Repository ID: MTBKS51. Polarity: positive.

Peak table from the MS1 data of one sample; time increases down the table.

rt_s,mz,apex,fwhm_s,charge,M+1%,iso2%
1070,224.989,6.6e1,4,-,-,-
1070,137.970,5.9e1,5,-,-,-
1071,284.834,1.4e2,3,-,-,-
1071,173.964,1.0e2,2,-,-,-
1071,130.012,8.4e1,4,-,-,-
1071,253.837,4.7e1,2,-,-,-
1071,199.982,9.7e1,3,-,-,-
1071,272.894,4.8e1,6,-,-,-
1072,130.010,9.0e1,13,-,-,-
1072,163.992,5.4e1,6,-,-,-
1072,282.908,4.9e1,4,-,-,-
1072,262.866,4.3e1,6,-,-,-
1072,277.862,1.3e2,8,-,-,-
1072,110.522,8.9e1,14,-,-,-
1072,105.964,4.5e1,10,-,-,-
1072,512.812,4.1e1,3,-,-,-
1073,156.972,9.3e1,6,-,-,-
1073,328.883,8.1e1,6,-,-,-
1073,326.878,5.5e1,5,-,-,-
1073,187.967,4.3e1,5,-,-,-
1073,200.997,6.4e1,5,-,-,-
1073,143.047,3.9e1,8,-,-,-
1074,298.888,4.5e1,4,-,-,-
1074,109.022,4.5e1,11,-,-,-
1074,303.883,1.5e2,11,-,-,-
1074,494.799,5.9e1,7,-,-,-
1074,138.998,5.5e1,9,-,-,-
1074,152.959,5.2e1,2,-,-,-
1074,112.961,4.9e1,20,-,-,-
1075,408.781,1.4e2,16,-,-,-
1075,142.966,1.4e2,7,-,-,-
1075,297.880,1.4e2,10,-,-,-
1075,147.971,1.2e2,14,-,-,-
1075,304.888,1.2e2,10,-,-,-
1075,275.888,1.1e2,13,-,-,-
1075,254.860,7.6e1,14,-,-,-
1075,112.965,5.5e1,7,-,-,-
1075,180.992,5.3e1,12,-,-,-
1075,306.882,4.0e1,3,-,-,-
1075,169.981,1.1e2,13,-,-,-
1075,260.880,4.5e1,5,-,-,-
1075,492.712,4.3e1,3,-,-,-
1075,230.885,3.8e1,7,-,-,-
1076,199.989,5.4e1,9,-,-,-
1076,126.966,5.0e1,11,-,-,-
1076,453.780,6.9e1,4,-,-,-
1076,276.892,6.5e1,5,-,-,-
1076,371.788,4.2e1,6,-,-,-
1077,129.956,3.9e1,10,-,-,-
1077,153.002,5.3e1,6,-,-,-
1078,171.995,1.0e2,15,1,13,-
1078,184.986,9.6e1,11,-,-,-
1078,361.790,3.9e1,9,-,-,-
1078,247.943,6.8e1,11,-,-,-
1079,244.872,5.1e1,3,-,-,-
1079,404.801,4.7e1,5,-,-,-
1079,480.709,7.3e1,10,-,-,-
1079,263.866,7.1e1,10,-,-,-
1080,285.889,8.1e1,5,-,-,-
1080,259.890,1.1e2,10,-,-,-
1080,143.962,7.5e1,61,-,-,-
1080,509.714,4.8e1,8,-,-,-
1081,114.969,1.2e2,18,-,-,-
1081,481.713,4.5e1,14,-,-,-
1081,125.967,4.1e1,4,-,-,-
1081,142.964,1.5e2,19,-,-,-
1081,294.861,3.6e1,4,-,-,-
1082,102.016,5.2e1,25,-,-,-
1082,305.897,3.8e1,7,-,-,-
1082,597.638,3.7e1,8,-,-,-
1083,318.793,5.8e1,7,-,-,-
1083,176.974,3.7e1,9,-,-,-
1085,140.957,4.1e1,8,-,-,-
1087,184.983,4.5e1,10,-,-,-
1087,156.971,4.0e1,5,-,-,-
1087,144.983,3.8e1,4,-,-,-
1089,263.863,4.2e1,5,-,-,-
1090,408.776,5.3e1,3,-,-,-
1093,408.782,3.8e1,4,-,-,-
1096,263.868,3.8e1,7,-,-,-
1097,145.934,4.4e1,5,-,-,-
1104,182.984,5.4e1,4,-,-,-
1105,149.958,3.6e1,5,-,-,-
1106,145.933,4.4e1,6,-,-,-
1109,258.886,4.3e1,3,-,-,-
1114,258.890,4.2e1,4,-,-,-
1115,142.962,4.4e1,20,-,-,-
1116,159.965,4.4e1,4,-,-,-
1121,145.931,4.2e1,12,-,-,-
1122,186.959,4.2e1,18,-,-,-
1125,128.954,3.9e1,4,-,-,-
1126,146.939,6.1e1,37,-,-,-
1126,145.935,5.2e1,6,-,-,-
1142,128.950,3.9e1,9,-,-,-
1148,107.952,4.2e1,39,-,-,-
1151,128.953,5.0e1,29,-,-,-
1152,163.941,3.7e1,31,-,-,-
1153,128.950,4.9e1,7,-,-,-
1156,145.934,6.3e1,11,-,-,-
1160,128.954,4.3e1,9,-,-,-
